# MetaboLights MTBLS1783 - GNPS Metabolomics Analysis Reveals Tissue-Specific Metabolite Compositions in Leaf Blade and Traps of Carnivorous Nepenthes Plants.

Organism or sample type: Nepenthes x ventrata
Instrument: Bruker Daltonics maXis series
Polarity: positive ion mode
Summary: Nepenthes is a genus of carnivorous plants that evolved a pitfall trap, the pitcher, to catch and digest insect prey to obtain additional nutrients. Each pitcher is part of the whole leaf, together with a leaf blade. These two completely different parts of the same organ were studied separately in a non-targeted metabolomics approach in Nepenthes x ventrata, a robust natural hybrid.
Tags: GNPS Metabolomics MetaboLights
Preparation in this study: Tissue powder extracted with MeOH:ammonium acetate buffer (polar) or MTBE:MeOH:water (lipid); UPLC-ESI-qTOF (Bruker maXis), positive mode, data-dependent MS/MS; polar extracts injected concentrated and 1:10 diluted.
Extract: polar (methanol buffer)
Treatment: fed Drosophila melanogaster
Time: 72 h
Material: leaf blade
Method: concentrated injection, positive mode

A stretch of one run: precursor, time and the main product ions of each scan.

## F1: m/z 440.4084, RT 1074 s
strong (>30%): 440.413
medium (5-30%): 83.085 57.068 85.063 260.744 153.021 284.265 319.099 111.006 123.118

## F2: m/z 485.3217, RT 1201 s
strong (>30%): 485.326 321.276 187.034
medium (5-30%): 359.198 416.496 334.675 121.106 205.054 326.979 451.318

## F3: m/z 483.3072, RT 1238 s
strong (>30%): 319.260 483.311
medium (5-30%): 187.038 320.263 201.776 131.987 464.339 205.048 351.955 465.365

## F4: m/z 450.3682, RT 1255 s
strong (>30%): 151.076 432.360
medium (5-30%): 111.045 176.083 150.068 123.080 165.092 239.149 105.044 107.047

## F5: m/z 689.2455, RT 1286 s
strong (>30%): 629.227 630.227 689.246
medium (5-30%): 631.226 528.158 615.208 543.237 527.159 89.061 487.189

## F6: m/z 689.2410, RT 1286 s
strong (>30%): 629.229 630.224 689.247
medium (5-30%): 602.245 543.227 601.235 603.238 527.164 572.220 631.225

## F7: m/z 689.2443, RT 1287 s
strong (>30%): 629.222 630.232 689.248
medium (5-30%): 631.228 602.238 527.161 528.159 543.224 529.155 616.216

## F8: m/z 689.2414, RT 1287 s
strong (>30%): 629.226 630.231 602.237
medium (5-30%): 689.247 543.234 527.156 631.223 544.225 616.212 615.205

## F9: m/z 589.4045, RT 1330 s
strong (>30%): 177.055
medium (5-30%): 178.055 178.020 589.411 145.029 573.090 125.058 202.111 474.012 117.031

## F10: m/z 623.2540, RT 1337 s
strong (>30%): 623.251
medium (5-30%): 463.201 605.249 517.216 535.299 209.128 221.041 126.055 313.272 461.242

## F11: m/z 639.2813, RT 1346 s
strong (>30%): 639.280 509.254 537.247 597.268
medium (5-30%): 598.281 569.277 565.246 566.256 577.242 581.276

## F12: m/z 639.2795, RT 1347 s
strong (>30%): 639.285
medium (5-30%): 537.252 570.276 565.237 538.257 569.272 509.261 316.138 211.088 538.225

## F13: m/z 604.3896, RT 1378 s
strong (>30%): 547.235 519.245 474.206 579.258 475.212 447.210
medium (5-30%): 446.212 322.108 304.087 445.209

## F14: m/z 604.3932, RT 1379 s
strong (>30%): 547.232 519.237 579.264 604.400
medium (5-30%): 304.083 473.198 586.369 475.214 446.213 433.196

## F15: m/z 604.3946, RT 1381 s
strong (>30%): 547.233 519.242 579.263
medium (5-30%): 446.213 473.195 322.105 474.208 604.395 445.201 447.216

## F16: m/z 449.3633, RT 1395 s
strong (>30%): 151.075
medium (5-30%): 123.048 123.081 449.361 93.071 431.348 111.045 152.076 183.063 121.061

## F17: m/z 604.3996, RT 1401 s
strong (>30%): 604.404 322.105
medium (5-30%): 323.119 269.222 441.321 519.233 251.049 264.108 171.112 163.066

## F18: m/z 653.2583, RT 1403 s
strong (>30%): 653.258 566.250 593.244
medium (5-30%): 567.256 507.247 493.226 551.224 594.238 386.204 83.084

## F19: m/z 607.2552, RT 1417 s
strong (>30%): 607.259 547.241
medium (5-30%): 548.240 491.246 135.117 491.212 548.282 275.202 109.064 519.242

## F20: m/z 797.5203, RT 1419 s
strong (>30%): 797.519 519.297
medium (5-30%): 520.301 317.241 336.259 498.315 163.113 261.230 110.108 209.114

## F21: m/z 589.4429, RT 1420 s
strong (>30%): 589.450 137.060
medium (5-30%): 71.085 111.047 97.102 277.178 171.098 546.772 138.062 197.122

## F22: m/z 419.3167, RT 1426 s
strong (>30%): 149.023 71.086
medium (5-30%): 57.073 105.069 239.149 95.092 143.952 93.032 94.034 97.027

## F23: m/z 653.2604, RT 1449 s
strong (>30%): 653.261 566.256 549.249
medium (5-30%): 435.213 567.257 575.233 518.232 434.215 607.254 436.225

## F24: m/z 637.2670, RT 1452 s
strong (>30%): 637.262 559.229 587.237
medium (5-30%): 532.246 474.207 517.228 549.249 560.237 500.198 550.264

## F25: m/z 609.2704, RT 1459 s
strong (>30%): 609.272
medium (5-30%): 547.274 81.070 607.292 69.072 458.209 521.250 151.112 355.076 355.269

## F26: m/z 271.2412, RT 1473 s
strong (>30%): 111.117 69.070 105.070 91.055 271.244 95.085 161.132 81.070 133.100 109.102

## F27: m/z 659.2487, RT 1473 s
strong (>30%): 659.250
medium (5-30%): 599.231 627.210 552.323 507.216 173.135 89.058 433.140 335.116 600.234

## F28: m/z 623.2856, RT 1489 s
strong (>30%): 623.287
medium (5-30%): 605.270 85.102 563.260 533.246 221.928 489.193 534.262 590.260 606.281

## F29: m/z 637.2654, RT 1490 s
strong (>30%): 559.234 637.268 560.238 619.259 588.234 620.247
medium (5-30%): 337.128 531.240 500.223 587.241

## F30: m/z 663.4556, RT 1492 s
strong (>30%): 495.268 663.458 496.269 439.200 551.333
medium (5-30%): 383.141 607.392 69.071 327.077 179.140

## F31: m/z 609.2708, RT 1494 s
strong (>30%): 609.270
medium (5-30%): 477.221 559.230 485.232 515.245 591.259 550.260 147.117 476.212 109.100

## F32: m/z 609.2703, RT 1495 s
strong (>30%): 609.272 551.259
medium (5-30%): 550.253 81.070 607.295 503.243 549.250 95.086 460.229 521.261

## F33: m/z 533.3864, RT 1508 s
strong (>30%): 177.055 145.027
medium (5-30%): 178.058 149.058 105.002 137.058 123.014 191.093 73.040 456.662

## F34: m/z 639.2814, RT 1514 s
strong (>30%): 639.282 552.279
medium (5-30%): 537.250 493.261 553.282 551.270 479.245 579.273 548.240 465.228

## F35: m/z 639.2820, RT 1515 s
strong (>30%): 639.285 552.273 537.251
medium (5-30%): 523.236 553.284 479.242 551.266 493.265 538.252 494.257

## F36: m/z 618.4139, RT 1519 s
strong (>30%): 561.251 618.417 336.124 533.254
medium (5-30%): 447.219 593.275 475.216 474.206 337.127 491.218

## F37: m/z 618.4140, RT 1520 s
strong (>30%): 561.251 533.254 618.416 336.123
medium (5-30%): 593.279 474.206 447.215 475.214 473.188 445.203

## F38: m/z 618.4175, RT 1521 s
strong (>30%): 561.249 533.254 593.276 474.203 618.419
medium (5-30%): 336.123 475.215 487.213 447.218 337.126

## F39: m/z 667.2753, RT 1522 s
strong (>30%): 667.279 580.267 581.271 575.234 494.227
medium (5-30%): 607.253 493.224 579.259 576.231 551.271

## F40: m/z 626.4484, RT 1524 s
strong (>30%): 624.288 626.450 121.100
medium (5-30%): 67.055 291.194 95.084 145.100 135.119 208.170 564.258

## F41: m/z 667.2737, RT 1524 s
strong (>30%): 667.277 580.268
medium (5-30%): 493.224 565.250 607.258 581.271 608.259 494.232 515.206 575.233

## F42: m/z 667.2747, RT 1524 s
strong (>30%): 667.276 580.269
medium (5-30%): 607.256 493.226 581.269 579.263 565.246 575.234 494.222 566.249

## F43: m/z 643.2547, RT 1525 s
strong (>30%): 643.255
medium (5-30%): 95.086 81.073 545.382 407.181 137.095 146.105 592.723 167.142 640.408

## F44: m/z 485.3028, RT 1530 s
strong (>30%): 485.302
medium (5-30%): 203.011 326.975 149.131 188.967 311.098 244.075 73.063 310.103 335.138

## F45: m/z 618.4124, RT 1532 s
strong (>30%): 618.418 336.124 561.247 533.254 600.406
medium (5-30%): 337.128 475.218 593.279 474.205 322.106

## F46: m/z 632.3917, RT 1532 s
strong (>30%): 336.124 632.395 200.070
medium (5-30%): 337.125 616.421 616.390 137.061 201.069 176.070 617.393

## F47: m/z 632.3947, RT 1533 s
strong (>30%): 336.123 632.394
medium (5-30%): 337.124 200.070 616.396 617.403 137.060 324.124 164.071 318.105

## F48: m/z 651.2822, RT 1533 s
strong (>30%): 559.233 651.286 560.237
medium (5-30%): 587.235 619.252 521.248 549.246 486.205 74.071 620.260

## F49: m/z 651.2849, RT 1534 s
strong (>30%): 559.237 651.283
medium (5-30%): 560.233 587.225 619.257 620.257 192.770 531.240 580.269 588.235

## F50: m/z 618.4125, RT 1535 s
strong (>30%): 618.415 336.122 561.250
medium (5-30%): 533.256 600.397 593.276 200.071 322.105 519.196 601.411

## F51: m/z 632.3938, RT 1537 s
strong (>30%): 336.124 632.396
medium (5-30%): 337.125 200.070 616.400 318.113 137.058
weak (<5%): 308.130 617.406 325.122

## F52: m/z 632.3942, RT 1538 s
strong (>30%): 336.124 632.394
medium (5-30%): 200.070 616.402 337.124 137.059 201.074 318.116 338.133
weak (<5%): 123.115

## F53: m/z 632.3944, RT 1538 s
strong (>30%): 336.123 632.393
medium (5-30%): 200.071 337.126 616.400 318.112
weak (<5%): 324.129 338.135 617.404 81.070

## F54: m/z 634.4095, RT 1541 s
strong (>30%): 336.123 634.410
medium (5-30%): 616.404 337.126 200.070 632.392 617.401 632.521 137.061
weak (<5%): 173.058

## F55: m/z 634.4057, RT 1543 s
strong (>30%): 336.122 634.406
medium (5-30%): 337.128 200.069 632.398 616.403 617.402 81.069 542.386 137.057

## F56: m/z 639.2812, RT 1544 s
strong (>30%): 565.245 639.284
medium (5-30%): 465.228 566.250 479.238 481.261 503.240 599.329 466.237 504.254

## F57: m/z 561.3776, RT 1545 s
strong (>30%): 177.055 113.107
medium (5-30%): 561.377 145.029 114.114 75.033 113.133
weak (<5%): 178.056 447.345 111.119

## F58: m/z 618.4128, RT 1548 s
strong (>30%): 561.251 618.416 336.123
medium (5-30%): 533.254 475.210 447.219 593.273 474.203 337.133 109.099

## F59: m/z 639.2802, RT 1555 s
strong (>30%): 477.229 622.281 639.284 623.285 420.232 503.246 521.219 449.234 475.213
medium (5-30%): 536.242

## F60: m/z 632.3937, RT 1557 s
strong (>30%): 632.396 336.123 337.124
medium (5-30%): 151.079 200.069 319.125 332.946 188.069 409.687 257.147
